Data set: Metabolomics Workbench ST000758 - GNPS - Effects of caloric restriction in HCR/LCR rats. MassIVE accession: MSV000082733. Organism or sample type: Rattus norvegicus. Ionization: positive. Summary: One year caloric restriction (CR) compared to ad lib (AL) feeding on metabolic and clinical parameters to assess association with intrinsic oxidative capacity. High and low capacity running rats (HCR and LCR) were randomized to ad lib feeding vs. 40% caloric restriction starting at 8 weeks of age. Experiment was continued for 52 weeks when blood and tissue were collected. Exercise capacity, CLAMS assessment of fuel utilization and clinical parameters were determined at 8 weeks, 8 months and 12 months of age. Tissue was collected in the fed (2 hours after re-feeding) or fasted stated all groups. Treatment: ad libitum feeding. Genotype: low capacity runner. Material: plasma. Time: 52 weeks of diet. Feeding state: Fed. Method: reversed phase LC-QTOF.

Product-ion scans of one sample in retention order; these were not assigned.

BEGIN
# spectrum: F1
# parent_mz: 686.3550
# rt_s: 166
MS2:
369.183;555, 557.206;465, 613.268;1455, 669.331;10000, 686.363;1730
END

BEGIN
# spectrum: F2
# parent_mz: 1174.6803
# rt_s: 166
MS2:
537.283;642, 538.284;562, 538.386;10000, 1174.685;2411
END

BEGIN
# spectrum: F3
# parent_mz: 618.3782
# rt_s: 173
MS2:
88.076;148, 88.113;3289, 119.083;217, 263.123;116, 367.335;122,
369.357;208, 397.208;127, 501.298;119, 531.272;1048, 560.370;194,
560.387;133, 618.376;10000
END

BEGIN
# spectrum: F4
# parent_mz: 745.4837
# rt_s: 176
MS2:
184.073;1177, 369.349;171, 506.369;300, 685.395;117, 685.431;466,
727.443;240, 745.483;10000
END

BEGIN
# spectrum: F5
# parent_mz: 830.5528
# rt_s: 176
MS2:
184.073;1239, 496.343;82, 620.396;73, 634.405;74, 712.454;154,
794.534;660, 812.540;2151, 830.553;10000
END

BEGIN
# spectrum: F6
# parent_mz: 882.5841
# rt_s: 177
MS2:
184.073;1113, 605.478;128, 660.427;209, 698.476;208, 738.457;155,
756.471;148, 823.471;127, 828.550;1144, 846.562;2288, 864.577;3811,
882.578;10000
END

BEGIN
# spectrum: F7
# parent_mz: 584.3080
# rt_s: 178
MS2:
119.086;368, 159.079;2512, 175.013;744, 371.233;3391, 478.336;984,
483.185;494, 507.332;760, 539.226;522, 539.261;10000, 567.438;804,
584.304;3594
END

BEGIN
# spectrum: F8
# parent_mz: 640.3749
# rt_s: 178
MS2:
102.130;3372, 622.429;717, 623.357;718, 640.374;10000
END

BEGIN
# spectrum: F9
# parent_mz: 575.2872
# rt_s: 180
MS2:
215.145;318, 223.052;358, 271.209;521, 279.113;858, 321.035;751,
335.176;1573, 377.094;2144, 433.154;10000, 575.294;2000
END

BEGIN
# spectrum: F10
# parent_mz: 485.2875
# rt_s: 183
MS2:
100.110;243, 133.063;80, 138.059;122, 172.984;911, 184.072;588,
214.991;847, 215.005;254, 216.965;511, 232.994;212, 233.035;264,
279.017;174, 324.230;250, 333.208;126, 381.025;406, 382.361;135,
425.203;214, 425.252;238, 425.275;381, 432.357;72, 450.331;515,
468.283;75, 485.286;10000
END

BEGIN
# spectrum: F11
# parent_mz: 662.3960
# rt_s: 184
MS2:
86.100;711, 88.112;2397, 118.122;624, 119.084;627, 124.999;642,
132.073;880, 149.026;468, 184.073;10000, 530.082;1763, 531.266;5298,
602.334;1410, 644.419;972
END

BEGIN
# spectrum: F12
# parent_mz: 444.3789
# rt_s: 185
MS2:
59.062;5366, 102.131;230, 133.096;1052, 175.914;756, 184.073;1523,
233.157;522, 315.186;809, 324.231;3516, 328.221;206, 342.231;2002,
342.266;843, 427.307;706, 444.384;10000
END

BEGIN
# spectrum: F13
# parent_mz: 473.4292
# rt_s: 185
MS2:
59.062;1909, 88.079;717, 88.110;1434, 88.115;6070, 413.256;3107,
438.328;10000, 473.435;5817
END

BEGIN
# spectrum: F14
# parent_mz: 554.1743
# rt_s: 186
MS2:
184.074;1546, 185.078;642, 186.076;322, 207.034;561, 223.062;2306,
225.043;442, 266.999;1404, 268.981;363, 281.052;2059, 285.007;590,
297.079;345, 341.018;490, 355.070;7543, 371.101;10000, 419.180;634,
420.182;1598, 519.131;873, 537.143;439, 537.161;410, 552.474;658,
554.179;2697
END

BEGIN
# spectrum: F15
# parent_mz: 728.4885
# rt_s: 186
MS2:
59.061;61, 184.072;1245, 323.228;429, 324.231;382, 383.246;364,
415.212;216, 443.256;112, 444.267;112, 545.391;62, 608.499;440,
608.529;327, 668.506;412, 668.548;755, 669.342;137, 669.360;69,
710.479;212, 726.106;72, 728.481;10000
END

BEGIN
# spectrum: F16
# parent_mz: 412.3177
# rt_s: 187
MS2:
89.063;628, 101.058;567, 107.071;1283, 184.069;383, 275.257;10000,
352.310;2271, 377.196;1096, 377.344;685, 394.326;560, 395.160;421,
395.215;561, 395.246;561, 395.268;561, 395.297;1664, 395.349;762,
412.318;7339
END

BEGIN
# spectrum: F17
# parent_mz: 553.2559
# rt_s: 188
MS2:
104.108;93, 124.998;82, 184.072;1339, 185.075;342, 419.180;408,
535.394;335, 553.255;10000
END

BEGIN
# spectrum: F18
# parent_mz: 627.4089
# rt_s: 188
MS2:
203.146;767, 219.174;10000, 283.052;402, 610.395;1477
END

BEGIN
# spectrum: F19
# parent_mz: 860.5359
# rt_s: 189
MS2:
184.072;287, 677.470;1207, 783.462;61, 801.461;1689, 824.506;1051,
828.549;143, 842.509;143, 842.545;226, 842.587;176, 860.541;10000
END

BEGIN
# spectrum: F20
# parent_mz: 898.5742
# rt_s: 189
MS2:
184.072;681, 553.256;923, 554.258;1345, 715.499;224, 715.528;96,
804.560;96, 822.538;54, 836.571;152, 838.528;87, 839.495;376,
839.537;102, 840.586;82, 844.542;547, 862.547;537, 862.573;81,
880.564;1682, 898.575;10000
END

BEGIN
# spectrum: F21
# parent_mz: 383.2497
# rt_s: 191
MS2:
323.226;10000, 341.235;3809, 383.253;3579
END

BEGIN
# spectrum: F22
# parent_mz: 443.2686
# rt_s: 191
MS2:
309.210;2742, 323.226;10000, 327.220;1437, 341.237;3774, 359.247;472,
383.245;3142, 401.256;758, 443.267;4106
END

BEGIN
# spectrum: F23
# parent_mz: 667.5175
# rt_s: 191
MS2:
309.210;1405, 323.227;2539, 327.222;611, 341.236;1033, 359.249;117,
383.247;516, 607.497;2292, 625.513;431, 667.516;10000
END

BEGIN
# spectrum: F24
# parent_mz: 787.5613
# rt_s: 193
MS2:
309.211;1505, 327.221;712, 383.247;881, 401.256;590, 443.268;9375,
461.279;480, 635.494;943, 653.503;913, 667.516;2124, 727.538;4275,
787.556;10000
END

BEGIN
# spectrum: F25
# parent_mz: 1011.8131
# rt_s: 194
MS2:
653.499;384, 667.517;9956, 685.527;372, 727.537;1300, 951.793;510,
1011.808;10000
END

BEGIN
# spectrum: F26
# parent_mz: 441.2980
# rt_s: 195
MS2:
134.994;639, 137.100;2738, 149.025;671, 177.129;915, 184.071;1679,
191.148;761, 219.137;611, 241.162;854, 323.223;10000, 341.238;5972,
364.204;1312, 381.273;2014, 383.247;1077, 395.290;820, 424.271;2550
END

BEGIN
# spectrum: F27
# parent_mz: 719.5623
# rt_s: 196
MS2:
184.074;469, 375.202;69, 375.290;69, 506.357;53, 659.244;61,
659.276;273, 659.441;1292, 677.284;184, 677.294;92, 689.434;62,
701.433;63, 717.281;127, 719.562;10000
END

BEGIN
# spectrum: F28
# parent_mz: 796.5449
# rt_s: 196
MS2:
184.073;1230, 478.340;92, 613.510;139, 646.412;107, 778.535;2878,
796.541;10000
END

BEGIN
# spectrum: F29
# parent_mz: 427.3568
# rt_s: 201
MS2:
59.062;319, 79.057;185, 86.100;578, 135.117;362, 175.042;825,
184.073;1057, 185.127;707, 207.034;299, 211.152;604, 235.073;637,
287.233;704, 299.279;1078, 409.342;5977, 409.804;631, 427.358;10000
END

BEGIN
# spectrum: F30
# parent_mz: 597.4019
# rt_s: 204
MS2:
163.107;321, 219.174;10000, 537.273;499, 595.539;1050, 597.404;6499
END
